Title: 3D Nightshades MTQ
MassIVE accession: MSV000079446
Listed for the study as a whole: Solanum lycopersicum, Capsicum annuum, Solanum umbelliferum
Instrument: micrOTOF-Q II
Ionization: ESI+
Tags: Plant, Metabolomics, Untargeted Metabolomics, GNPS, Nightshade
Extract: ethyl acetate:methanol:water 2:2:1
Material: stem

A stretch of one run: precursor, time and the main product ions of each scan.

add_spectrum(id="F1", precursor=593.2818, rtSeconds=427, mzs=np.array([533.5771,534.5840,460.5047,461.5126,505.5332,565.6144,535.5886,462.5280,564.5785,432.4709,547.5989,473.5249,446.4847,566.6236]), intensities=np.array([100.0,36.7,12.2,8.9,7.8,7.0,6.0,5.1,5.0,4.3,4.0,3.6,3.2,3.0]))

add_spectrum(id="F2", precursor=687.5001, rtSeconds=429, mzs=np.array([575.8536,573.8389,576.8607,574.8388,169.1307,577.8624,184.1860,113.0711,551.8379,93.1250,131.1658,105.1345,578.8614,623.6302,119.1604,527.7786,108.1476,587.7321]), intensities=np.array([100.0,84.2,44.4,36.3,15.9,13.9,12.5,12.3,9.0,7.7,6.9,5.8,5.6,4.6,4.4,4.1,3.9,3.6]))

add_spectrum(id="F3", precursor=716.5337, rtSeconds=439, mzs=np.array([575.5010,576.5059,306.2839,577.5098,603.5349,282.2832,313.2711,95.0844,337.2789,601.5134,263.2347,338.2830,239.2427,133.0988,307.2947,602.5160,314.2752,169.0252]), intensities=np.array([100.0,50.8,20.6,11.2,10.6,8.3,8.2,7.0,6.5,6.3,6.2,4.7,4.3,3.8,3.8,3.6,3.3,3.3]))

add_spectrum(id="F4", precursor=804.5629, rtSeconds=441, mzs=np.array([621.4871,599.5045,622.4906,146.9840,600.5070,745.4787,465.2397,623.4922,746.4809,466.2427,601.5226,804.5518,123.1188,95.0844,263.2384,502.3360,163.0159,184.0763]), intensities=np.array([100.0,60.3,47.5,40.2,23.9,19.9,16.6,12.6,10.7,10.0,8.7,8.0,5.4,5.3,5.0,4.8,4.5,4.4]))

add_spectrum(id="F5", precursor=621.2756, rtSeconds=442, mzs=np.array([540.0037,477.9903,558.0175,393.9782,455.9890,331.9534,475.9958,541.0016,561.2486,289.9455,269.9429,274.9325,559.0171,329.9635,565.3645,287.9471,247.9330,413.9793]), intensities=np.array([100.0,31.7,25.0,15.5,14.9,14.6,14.6,14.1,14.0,13.4,12.3,10.3,9.9,9.7,9.4,9.3,9.1,8.7]))

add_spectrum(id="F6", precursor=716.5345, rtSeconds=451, mzs=np.array([575.5001,576.5070,575.2658,515.2434,473.2305,306.2831,459.2239,603.5333,516.2483,277.1852,337.2796,282.2853,487.2487,547.2675,137.0612,95.0856,576.2712,589.4449]), intensities=np.array([100.0,52.5,51.6,32.3,26.2,23.6,16.9,15.9,15.1,14.9,14.3,13.9,13.7,12.6,12.2,11.9,9.7,9.6]))

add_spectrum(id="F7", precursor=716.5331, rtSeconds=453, mzs=np.array([575.5016,576.5016,277.1823,577.5090,575.2665,95.0834,589.4442,306.2805,603.5325,515.2457,313.2769,459.2192,337.2680,137.0605,601.5110,263.2399,473.2313,547.2733]), intensities=np.array([100.0,62.2,40.4,22.6,21.9,19.9,19.3,18.8,18.1,16.4,14.6,11.9,11.7,10.0,9.9,9.2,8.0,7.3]))

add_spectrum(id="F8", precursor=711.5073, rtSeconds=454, mzs=np.array([599.5031,575.4996,600.5098,337.2715,263.2381,95.0847,169.0273,603.5384,112.9994,109.0989,134.9830,107.0856,596.4695,576.4951,239.2417,709.4803,123.1176,543.4738]), intensities=np.array([100.0,47.9,40.5,29.8,28.0,13.8,13.6,13.2,13.1,12.2,12.2,10.4,10.1,9.8,9.4,9.4,9.3,9.3]))

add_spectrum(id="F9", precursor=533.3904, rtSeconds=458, mzs=np.array([407.3127,408.3164,389.3015,409.3145]), intensities=np.array([100.0,19.1,6.0,5.1]))

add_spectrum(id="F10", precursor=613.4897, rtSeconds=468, mzs=np.array([610.2991,609.2958,550.2791,549.2751,613.4817,611.2971,548.2750,608.2939,335.2592,551.2809,261.2249,135.1165,547.2739,463.2457,462.2386,449.2093,543.3970,595.4666]), intensities=np.array([100.0,75.6,69.3,59.5,34.3,31.1,23.7,16.1,14.1,12.8,12.3,11.3,9.1,7.9,7.7,7.3,7.2,6.9]))

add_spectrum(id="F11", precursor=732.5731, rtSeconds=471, mzs=np.array([552.4988,280.2635,262.2570,553.4982,298.2786,534.4857,600.5034,621.4853,599.5019,263.2491,622.4880,603.5300,272.2603,281.2648,299.2798,535.4927,134.9787,254.2519]), intensities=np.array([100.0,76.0,75.0,38.3,35.5,29.5,28.5,24.1,23.2,19.7,17.3,14.0,12.6,12.3,10.4,9.7,9.4,9.2]))

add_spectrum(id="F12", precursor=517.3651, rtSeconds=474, mzs=np.array([361.1931,417.2570,473.3214,362.1950,305.1322,124.0880,418.2633,474.3292,149.0246,249.0738,125.0813,306.1373]), intensities=np.array([100.0,61.7,21.7,16.7,16.3,15.8,9.8,6.1,4.9,4.2,4.1,3.8]))

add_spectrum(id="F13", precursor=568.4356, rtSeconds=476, mzs=np.array([119.0880,476.3655,145.1008,209.1349,157.1029,131.0860,133.1030,171.1160,199.1495,211.1501,197.1355,105.0700,159.1194,223.1496,195.1175,237.1665,265.1953,107.0874]), intensities=np.array([100.0,99.1,97.7,90.1,71.3,65.6,61.6,61.4,61.1,61.0,59.8,57.3,57.0,55.4,51.1,50.2,49.8,46.0]))

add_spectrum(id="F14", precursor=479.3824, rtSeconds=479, mzs=np.array([153.0565,419.3504,420.3537,151.0767,125.0602,177.0927,163.0767,191.1105,179.1084,265.1863,293.2128,165.0926,187.1151,279.2000,317.2482,154.0585,219.1401,223.1323]), intensities=np.array([100.0,80.4,25.3,24.0,21.8,20.7,20.2,19.5,13.9,13.5,13.3,12.4,11.2,11.2,11.1,10.4,9.9,9.1]))

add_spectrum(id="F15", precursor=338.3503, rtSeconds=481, mzs=np.array([303.3066,321.3182,121.1021,135.1175,97.0963,95.0847,93.0686,296.3319,107.0862,109.1017,100.0744,114.0928,111.0882,125.0982,304.3121,149.1325,322.3217,282.2805]), intensities=np.array([100.0,90.7,64.0,50.3,48.4,47.1,47.0,42.5,41.2,36.1,34.4,32.0,29.9,28.6,20.0,19.5,19.2,18.1]))

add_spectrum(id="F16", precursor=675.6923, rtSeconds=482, mzs=np.array([338.3444,321.3177,303.3070,339.3469,322.3217,304.3099,121.1017,97.0982,135.1181,114.0922,149.1336,254.2521,125.0996,268.2678,109.1012,282.2825,95.0847,100.0760]), intensities=np.array([100.0,36.4,25.5,22.3,10.0,6.5,4.9,4.4,4.3,4.1,3.8,3.3,3.3,3.2,3.2,3.1,3.0,3.0]))

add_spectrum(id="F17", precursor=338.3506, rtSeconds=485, mzs=np.array([303.3076,321.3135,95.0819,93.0685,296.3300,121.1002,97.0972,135.1175,100.0747,107.0851,111.0865,304.3096,125.0952,114.0894,142.1236,322.3151,247.2434,320.3370]), intensities=np.array([100.0,85.8,84.5,65.3,56.8,54.4,52.2,51.9,50.0,49.2,47.3,44.8,33.6,31.7,30.3,30.1,29.2,28.1]))

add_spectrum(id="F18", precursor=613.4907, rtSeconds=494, mzs=np.array([335.2597,261.2214,259.2082,337.2769,107.0845,109.1016,95.0846,595.4710,121.1006,149.1315,187.1492,333.2476,93.0695,173.1317,135.1208,145.0990,321.2473,521.4334]), intensities=np.array([100.0,96.2,75.1,63.6,62.8,59.8,57.6,53.5,47.9,44.2,41.3,41.3,37.9,37.9,37.2,36.4,36.4,35.0]))

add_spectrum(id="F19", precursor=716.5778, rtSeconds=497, mzs=np.array([536.5012,537.5042,282.2809,264.2705,272.2601,518.4900,538.5085,121.1024,283.2868,554.5106,519.4954,603.5334,247.2429,265.2696]), intensities=np.array([100.0,43.4,32.0,21.9,9.6,8.5,6.2,5.5,5.2,3.9,3.7,3.7,3.4,3.2]))

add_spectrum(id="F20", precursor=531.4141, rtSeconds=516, mzs=np.array([105.0018,345.2170,111.0900,129.0358,159.0066,513.3945,420.3567,514.4050,273.2124,419.3517,106.9971]), intensities=np.array([100.0,19.8,7.3,6.3,6.3,6.0,5.2,4.9,4.6,4.5,4.2]))

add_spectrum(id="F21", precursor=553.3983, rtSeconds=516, mzs=np.array([313.1834,314.1883,124.0902,315.1802,316.1929,460.3921]), intensities=np.array([100.0,18.7,8.2,6.2,3.1,3.1]))

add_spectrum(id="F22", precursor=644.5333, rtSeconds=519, mzs=np.array([211.0505,213.0835,255.2131,535.3428]), intensities=np.array([100.0,94.9,79.5,69.2]))

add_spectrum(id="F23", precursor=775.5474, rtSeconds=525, mzs=np.array([519.2894,497.3006,124.0856,603.5236,520.2957,604.5315,184.0770,262.2191,498.3109,340.2058,137.0555,313.2718,335.2583,152.1096,243.0826,638.9208,601.5018,772.5165]), intensities=np.array([100.0,60.6,24.8,21.0,17.7,16.0,15.8,15.1,14.6,13.7,13.0,12.0,10.4,9.7,9.7,9.7,7.3,7.1]))

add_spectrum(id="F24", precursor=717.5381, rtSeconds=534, mzs=np.array([717.5287,461.2857,462.2924,603.5286,604.5358,112.0661,161.1354,595.4858,127.0375,587.4930,600.4697,147.0785,715.5229]), intensities=np.array([100.0,62.5,13.4,12.5,5.3,5.0,4.8,4.8,4.6,4.3,3.5,3.2,3.1]))

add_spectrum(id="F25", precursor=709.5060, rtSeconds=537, mzs=np.array([124.0873,474.3127,530.3784,595.4706,475.3109,575.5045,574.4850,418.2543,125.0884,596.4686,597.4767,586.4377,573.4883,324.2118,123.0901,451.2284,576.5005,286.1669]), intensities=np.array([100.0,63.6,21.6,19.5,15.5,14.8,13.9,13.2,11.6,9.5,8.3,6.9,6.8,6.7,6.4,6.1,5.9,5.7]))

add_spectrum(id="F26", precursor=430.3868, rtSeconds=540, mzs=np.array([165.0928,164.0852,205.1234,166.0942,173.0941,136.0907,189.1211,191.1179,229.1554,177.0938,201.1252,203.1114,289.2114,175.1055,121.0673]), intensities=np.array([100.0,25.3,14.4,9.4,8.0,7.8,7.8,7.8,7.1,6.9,6.8,5.4,5.2,5.0,4.5]))

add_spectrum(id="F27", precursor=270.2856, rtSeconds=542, mzs=np.array([270.2819,230.1453,231.1214]), intensities=np.array([100.0,18.1,6.8]))

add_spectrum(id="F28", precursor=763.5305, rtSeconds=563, mzs=np.array([101.0710,102.1279,495.2655,102.0726,551.3239,98.0775,607.3994,608.3933,663.4572,496.2595,552.3215,631.5642]), intensities=np.array([100.0,29.9,14.7,10.7,7.5,7.0,6.2,5.4,5.4,5.0,3.3,3.1]))

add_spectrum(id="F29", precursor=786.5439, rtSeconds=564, mzs=np.array([124.0882,495.2699,551.3235,496.2624,439.2019,552.3361,607.3917,440.1998,123.0907,608.3903,125.0863,383.1506,497.2731,609.3894,553.3323]), intensities=np.array([100.0,46.9,35.1,21.4,18.3,16.5,16.1,8.8,8.6,8.6,6.1,4.5,4.5,3.8,3.3]))

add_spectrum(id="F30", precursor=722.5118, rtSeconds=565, mzs=np.array([495.2675,551.3257,685.4381,439.2030,552.3305,496.2716,607.3925,608.4086,383.1436,686.4330,663.4517,364.1801,440.2077,497.2729,553.3348,327.0826,384.1470,363.1586]), intensities=np.array([100.0,59.9,53.5,41.2,36.0,30.8,21.4,14.9,8.3,7.3,6.3,5.4,5.4,5.1,4.3,3.9,3.3,3.2]))
